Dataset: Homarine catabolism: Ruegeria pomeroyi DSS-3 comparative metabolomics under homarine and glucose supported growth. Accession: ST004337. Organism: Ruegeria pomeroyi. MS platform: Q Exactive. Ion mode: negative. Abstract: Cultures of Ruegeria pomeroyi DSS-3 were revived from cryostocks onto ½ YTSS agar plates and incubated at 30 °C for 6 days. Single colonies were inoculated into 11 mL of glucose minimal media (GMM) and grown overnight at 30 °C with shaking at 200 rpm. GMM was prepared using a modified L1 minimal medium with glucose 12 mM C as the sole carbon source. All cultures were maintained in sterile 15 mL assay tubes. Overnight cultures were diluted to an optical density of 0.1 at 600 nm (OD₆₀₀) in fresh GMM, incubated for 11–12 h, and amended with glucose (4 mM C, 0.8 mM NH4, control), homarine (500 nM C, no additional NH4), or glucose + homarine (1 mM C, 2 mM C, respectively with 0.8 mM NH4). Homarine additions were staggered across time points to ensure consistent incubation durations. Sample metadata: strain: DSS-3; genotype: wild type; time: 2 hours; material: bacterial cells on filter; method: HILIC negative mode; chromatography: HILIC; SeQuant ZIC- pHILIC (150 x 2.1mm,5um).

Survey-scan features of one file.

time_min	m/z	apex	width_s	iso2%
9.07	223.028	1.6e5	26	-
9.07	172.830	5.6e4	8	-
9.07	273.101	4.5e4	22	-
9.07	72.008	4.0e4	31	-
9.09	225.026	1.7e5	28	-
9.09	188.092	1.4e5	21	-
9.09	156.042	8.9e4	12	-
9.09	319.056	4.1e4	22	-
9.10	135.894	7.4e4	37	-
9.10	89.013	4.4e4	55	-
9.10	174.077	3.8e4	23	-
9.14	130.956	2.9e5	23	-
9.14	136.891	2.0e5	37	-
9.14	314.905	1.9e5	36	-
9.14	187.097	1.5e5	17	-
9.14	61.001	9.5e4	6	-
9.14	155.910	8.4e4	15	-
9.14	227.023	7.0e4	30	-
9.14	152.883	6.7e4	34	-
9.14	150.886	5.8e4	36	-
9.14	204.088	3.6e4	8	-
9.15	116.034	6.1e4	33	-
9.15	61.036	5.7e4	20	-
9.15	160.051	5.2e4	19	-
9.15	190.073	4.6e4	12	-
9.15	247.060	4.5e4	24	-
9.15	158.039	4.0e4	13	-
9.15	164.034	3.9e4	20	-
9.15	132.992	3.6e4	23	-
9.17	90.008	8.9e4	7	-
9.17	216.088	7.3e4	21	-
9.17	187.061	7.2e4	15	-
9.17	202.073	6.6e4	21	-
9.17	62.984	4.4e4	41	-
9.17	160.062	4.4e4	13	-
9.17	76.011	3.4e4	16	-
9.18	315.905	3.6e4	28	-
9.20	395.124	5.6e4	18	-
9.21	107.036	2.6e5	6	-
9.21	330.166	3.8e4	12	-
9.23	333.916	5.7e4	35	-
9.23	390.886	5.4e4	21	-
9.23	334.913	3.4e4	15	-
9.25	96.921	1.4e5	61	-
9.25	311.912	1.2e5	29	-
9.25	185.082	4.2e4	15	-
9.26	130.995	1.6e5	27	-
9.28	169.097	6.1e4	35	-
9.29	276.128	3.8e4	8	-
9.31	196.064	9.1e4	55	-
9.31	183.067	4.1e4	15	-
9.31	234.921	3.9e4	8	-
9.33	132.867	2.7e5	46	-
9.33	121.051	2.4e5	38	-
9.33	133.051	2.0e5	23	-
9.33	119.024	8.0e4	5	-
9.33	179.057	6.5e4	3	-
9.33	135.066	5.9e4	6	-
9.33	108.055	5.6e4	8	-
9.33	133.040	5.2e4	25	-
9.33	156.056	4.5e4	13	-
9.33	200.094	4.0e4	36	-
9.33	178.061	3.7e4	27	-
9.33	150.030	3.5e4	4	-
9.33	112.039	3.3e4	8	-
9.34	94.029	3.4e4	20	-
9.36	275.125	2.3e5	12	-
9.37	252.941	4.3e4	44	-
9.39	784.150	1.2e5	13	-
9.39	391.571	7.6e4	7	-
9.39	192.079	5.6e4	12	-
9.39	61.017	4.7e4	21	-
9.40	114.055	8.3e4	8	-
9.40	63.999	4.2e4	13	-
9.40	185.082	3.7e4	8	-
9.42	163.062	2.2e5	12	-
9.42	148.051	2.0e5	13	-
9.42	122.035	2.0e5	8	-
9.42	157.051	2.0e5	16	-
9.42	65.997	1.9e5	9	-
9.42	107.043	1.8e5	9	-
9.42	107.024	1.4e5	17	-
9.42	175.062	1.2e5	9	-
9.42	93.008	1.2e5	18	-
9.42	189.077	9.2e4	19	-
9.42	111.019	8.3e4	22	-
9.42	152.046	7.2e4	18	-
9.42	172.028	6.2e4	15	-
9.42	116.024	5.9e4	15	-
9.42	161.082	5.6e4	6	-
9.42	113.034	5.5e4	20	-
9.42	164.046	5.3e4	11	-
9.42	121.099	5.2e4	16	-
9.42	139.050	4.8e4	28	-
9.42	210.078	4.6e4	24	-
9.42	179.057	4.6e4	8	-
9.42	123.019	4.2e4	25	-
9.42	135.055	4.0e4	27	-
9.42	94.003	4.0e4	20	-
9.42	120.019	3.7e4	25	-
9.42	151.062	3.5e4	46	-
9.43	72.942	3.3e5	20	-
9.43	455.098	1.2e5	17	-
9.45	76.987	4.3e4	9	-
9.46	131.035	2.6e5	21	-
9.46	130.040	2.1e5	20	-
9.46	159.067	1.9e5	15	-
9.46	248.054	1.5e5	59	-
9.46	149.046	9.9e4	13	-
9.46	69.008	9.1e4	37	-
9.46	160.062	6.6e4	7	-
9.46	140.045	5.1e4	35	-
9.46	137.046	4.0e4	22	-
9.46	125.945	3.9e4	26	-
9.46	138.030	3.5e4	27	-
9.46	228.089	3.4e4	17	-
9.48	227.201	3.9e4	19	-
9.50	184.007	1.1e5	84	-
9.50	123.901	3.9e4	26	-
9.50	104.024	3.5e4	21	-
9.51	66.008	2.6e5	5	-
9.51	180.066	6.2e4	20	-
9.51	84.019	5.8e4	17	-
9.51	121.043	5.5e4	38	-
9.51	366.886	3.8e4	18	-
9.51	102.018	3.8e4	9	-
9.51	150.030	3.6e4	12	-
9.51	186.043	3.4e4	14	-
9.53	87.971	9.0e4	29	-
9.54	289.104	3.9e4	14	-
9.57	117.018	1.8e5	61	-
9.57	142.040	3.6e4	5	-
9.59	74.939	9.0e4	39	-
9.59	89.968	6.3e4	32	-
9.59	144.969	4.8e4	28	-
9.59	159.077	4.3e4	15	-
9.59	250.049	3.5e4	22	-
9.60	198.954	6.8e4	49	-
9.60	193.978	6.5e4	28	-
9.62	203.103	1.6e5	11	-
9.62	277.086	1.4e5	12	-
9.62	197.973	6.5e4	21	-
9.65	142.972	1.4e5	25	-
9.65	108.901	8.5e4	58	-
9.67	140.975	1.4e5	27	-
9.67	61.002	7.1e4	6	-
9.67	123.948	4.8e4	26	-
9.70	154.017	7.5e4	24	-
9.71	88.003	3.1e5	43	-
9.71	195.976	8.5e4	29	-
9.71	191.056	3.4e4	15	-
9.78	99.969	3.5e4	35	-
9.81	142.972	1.2e5	7	-
9.82	130.995	8.9e4	6	-
9.82	146.866	7.9e4	26	-
9.82	68.994	6.6e4	62	-
9.84	276.932	7.7e4	52	-
9.86	292.115	8.0e4	17	-
9.86	182.031	4.5e4	12	-
9.86	390.886	4.3e4	12	-
9.87	88.003	2.9e5	4	-
9.87	185.022	8.0e4	9	-
9.87	61.015	5.3e4	14	-
9.87	116.071	4.6e4	12	-
9.87	133.059	4.2e4	9	-
9.87	228.089	3.8e4	11	-
9.89	128.034	1.9e5	16	-
9.89	110.898	6.8e4	57	-
9.89	257.925	6.7e4	46	-
9.89	253.019	4.4e4	8	-
9.89	227.104	3.8e4	9	-
9.90	258.921	2.2e5	55	-
9.90	128.891	1.8e5	37	-
9.90	329.922	1.6e5	56	-
9.90	313.908	1.1e5	16	-
9.90	267.096	7.3e4	9	-
9.90	144.869	7.0e4	49	-
9.90	281.091	6.5e4	8	-
9.90	406.902	4.7e4	20	-
9.90	335.067	4.0e4	6	-
9.92	175.060	3.0e5	11	-
9.92	336.898	1.2e5	13	-
9.92	207.029	1.0e5	9	-
9.92	132.885	7.3e4	56	-
9.92	303.073	4.1e4	10	-
9.93	130.956	3.3e5	16	-
9.93	130.888	2.2e5	56	-
9.93	225.026	1.8e5	11	-
9.93	130.995	1.7e5	10	-
9.93	210.937	5.5e4	14	-
9.95	223.029	1.7e5	9	-
9.95	150.886	6.1e4	10	-
9.95	217.029	6.0e4	11	-
9.95	112.014	6.0e4	77	-
9.95	152.883	5.2e4	13	-
9.95	132.992	5.1e4	11	-
9.95	138.019	3.9e4	10	-
9.96	109.039	2.8e5	6	-
9.96	128.998	2.3e5	13	-
9.96	61.001	1.9e5	15	-
9.96	215.032	1.6e5	10	-
9.96	212.928	7.9e4	15	-
9.96	319.056	3.7e4	5	-
9.98	160.061	2.2e5	7	-
9.98	177.043	1.4e5	7	-
9.98	132.953	1.3e5	17	-
9.98	61.016	1.0e5	7	-
9.98	90.008	7.4e4	6	-
9.98	144.056	6.4e4	14	-
9.98	142.050	6.1e4	7	-
9.98	227.023	5.6e4	11	-
9.98	89.013	3.9e4	16	-
9.98	165.040	3.7e4	10	-
9.99	88.003	3.1e5	25	-
9.99	92.024	2.6e5	9	-
9.99	134.035	2.2e5	17	-
9.99	131.035	2.0e5	7	-
9.99	130.040	1.8e5	13	-
9.99	157.051	1.5e5	19	-
9.99	118.040	1.5e5	16	-
9.99	186.078	1.5e5	21	-
9.99	211.931	1.4e5	14	-
9.99	147.067	1.1e5	20	-
9.99	173.082	9.7e4	16	-
9.99	93.008	9.2e4	18	-
9.99	242.103	7.8e4	12	-
9.99	330.131	7.4e4	4	-
9.99	187.061	6.9e4	24	-
9.99	201.077	6.5e4	10	-
9.99	179.040	6.0e4	6	-
9.99	157.907	5.1e4	8	-
9.99	225.089	4.9e4	11	-
9.99	191.093	4.9e4	16	-
9.99	184.062	4.6e4	26	-
9.99	303.002	4.3e4	5	-
9.99	330.166	4.3e4	9	-
9.99	226.852	4.3e4	36	-
9.99	183.067	4.2e4	14	-
9.99	205.072	3.8e4	9	-
9.99	164.034	3.8e4	10	-
9.99	174.077	3.6e4	7	-
10.01	66.008	3.2e5	5	-
10.01	134.864	3.1e5	21	-
10.01	136.051	2.2e5	9	-
10.01	121.051	2.1e5	19	-
10.01	163.062	1.7e5	10	-
10.01	277.093	1.6e5	12	-
10.01	72.992	1.4e5	5	-
10.01	80.916	1.3e5	11	-
10.01	124.050	1.3e5	14	-
10.01	136.862	1.2e5	18	-
10.01	112.998	1.1e5	81	-
10.01	152.046	1.0e5	8	-
10.01	84.019	8.5e4	10	-
10.01	199.004	8.0e4	9	-
10.01	179.056	7.8e4	6	-
10.01	172.027	7.6e4	6	-
10.01	140.046	7.2e4	10	-
10.01	96.055	6.0e4	19	-
10.01	88.987	5.8e4	6	-
10.01	126.030	5.2e4	10	-
10.01	202.073	5.1e4	19	-
10.01	329.153	4.5e4	14	-
10.01	162.078	4.3e4	18	-
10.01	290.906	3.4e4	9	-
10.03	201.000	2.8e5	8	-
10.03	168.835	1.0e5	9	-
10.03	172.830	9.9e4	9	-
10.03	74.961	7.1e4	9	-
10.03	289.908	5.0e4	15	-
10.03	227.201	3.9e4	7	-
10.04	171.831	2.3e5	13	-
10.04	170.832	1.4e5	9	-
10.04	93.013	8.0e4	9	-
10.06	288.909	3.4e5	17	-
10.06	148.051	2.2e5	23	-
10.06	364.889	1.6e5	8	-
10.06	172.062	8.0e4	11	-
10.06	230.916	7.1e4	4	-
10.06	366.886	6.8e4	7	-
10.06	133.059	5.1e4	15	-
10.06	129.055	3.7e4	26	-
10.07	154.086	4.0e4	5	-
10.09	129.018	1.6e5	32	-
10.09	268.902	5.2e4	16	-
10.09	166.061	4.0e4	17	-
10.09	119.060	3.6e4	31	-
10.09	94.029	3.4e4	10	-
10.11	138.970	5.7e4	18	-
10.12	293.891	4.4e4	4	-
10.14	65.013	3.2e5	6	-
10.14	123.055	1.9e5	12	-
10.14	110.035	1.5e5	23	-
10.14	95.024	1.2e5	11	-
10.14	108.019	1.1e5	9	-
10.14	99.019	9.7e4	17	-
10.14	189.077	8.6e4	26	-
10.14	146.035	6.0e4	17	-
10.14	113.034	5.8e4	27	-
10.14	216.088	5.7e4	22	-
10.14	140.985	5.3e4	13	-
10.14	165.077	4.3e4	20	-
10.14	115.006	3.8e4	18	-
10.14	110.024	3.4e4	15	-
10.15	132.867	3.1e5	4	-
10.15	71.013	1.1e5	40	-
10.15	226.851	8.5e4	29	-
10.15	61.017	7.9e4	5	-
10.15	134.972	7.9e4	25	-
10.15	156.996	7.5e4	7	-
10.15	133.040	7.2e4	11	-
10.15	235.121	7.0e4	47	-
10.15	84.989	7.0e4	48	-
10.15	119.024	6.6e4	16	-
10.15	135.066	5.8e4	18	-
10.15	123.019	4.8e4	29	-
10.15	144.974	4.6e4	23	-
10.15	116.958	4.6e4	7	-
10.15	150.030	4.4e4	21	-
10.15	123.897	4.4e4	12	-
10.15	174.066	4.1e4	12	-
10.15	203.093	3.8e4	25	-
10.15	123.941	3.4e4	23	-
10.17	98.948	2.8e5	181	-
10.17	61.036	1.4e5	9	-
10.17	156.980	7.4e4	22	-
10.17	336.898	5.5e4	11	-
10.17	354.866	4.6e4	8	-
10.17	221.154	4.6e4	9	-
10.17	61.027	4.3e4	23	-
10.18	134.071	5.6e4	20	-
10.20	123.901	8.7e4	14	-
10.20	100.039	5.5e4	34	-
10.20	61.004	5.4e4	11	-
10.22	261.109	4.9e4	8	-
10.23	157.036	1.3e5	11	-
10.23	167.057	6.6e4	19	-
10.23	136.936	4.9e4	17	-
10.23	97.003	4.1e4	5	-
10.23	115.005	4.0e4	12	-
10.26	61.017	1.0e5	8	-
10.30	68.995	5.3e4	19	-
10.30	125.899	4.4e4	23	-
10.31	188.939	7.2e4	18	-
10.33	95.975	1.4e5	52	-
10.34	227.201	4.6e4	27	-
10.36	61.001	1.4e5	5	-
10.38	90.009	5.6e4	18	-
10.38	150.030	4.0e4	7	-
10.38	61.009	3.4e4	9	-
10.39	403.556	7.3e4	18	-
10.41	68.013	2.7e5	6	-
10.41	82.040	2.3e5	5	-
10.41	131.035	2.1e5	8	-
10.41	149.046	8.0e4	4	-
10.41	190.072	7.4e4	9	-
10.41	172.062	7.4e4	12	-
10.41	254.698	7.2e4	12	-
10.41	146.071	6.4e4	7	-
10.41	134.071	6.0e4	11	-
10.41	165.077	5.9e4	7	-
10.41	191.093	4.9e4	10	-
10.41	808.118	4.8e4	13	-
10.41	82.048	4.7e4	36	-
10.41	195.050	4.3e4	4	-
10.41	160.051	4.0e4	11	-
10.41	116.024	3.4e4	12	-
10.42	207.051	1.9e5	13	-
10.42	79.956	5.9e4	9	-
10.42	72.008	4.9e4	30	-
10.42	369.993	3.4e4	11	-
10.44	292.016	1.2e5	12	-
10.44	301.998	9.8e4	11	-
10.44	379.975	6.4e4	11	-
10.44	115.006	4.5e4	12	-
10.46	199.170	7.4e4	51	-
10.46	283.637	4.6e4	74	-
10.46	165.040	4.6e4	16	-
10.46	84.989	4.5e4	33	-
10.46	127.025	3.8e4	13	-
10.47	61.016	1.1e5	12	-
10.49	156.996	4.4e4	22	-
10.50	174.961	9.7e4	36	-
10.50	61.010	4.2e4	13	-
10.54	175.954	3.8e4	13	-
10.55	313.931	9.1e4	56	-
10.57	136.936	5.8e4	34	-
10.59	113.034	4.7e4	14	-
10.59	195.905	4.5e4	30	-
10.59	129.055	4.2e4	16	-
10.59	108.055	4.0e4	9	-
10.59	93.008	3.6e4	7	-
10.60	210.059	8.6e4	67	-
10.60	364.889	6.5e4	12	-
10.62	116.927	2.7e5	42	-
10.62	252.074	1.1e5	10	-
10.62	188.939	6.0e4	32	-
10.62	96.055	5.8e4	31	-
10.62	140.985	3.6e4	12	-
10.62	176.928	3.4e4	16	-
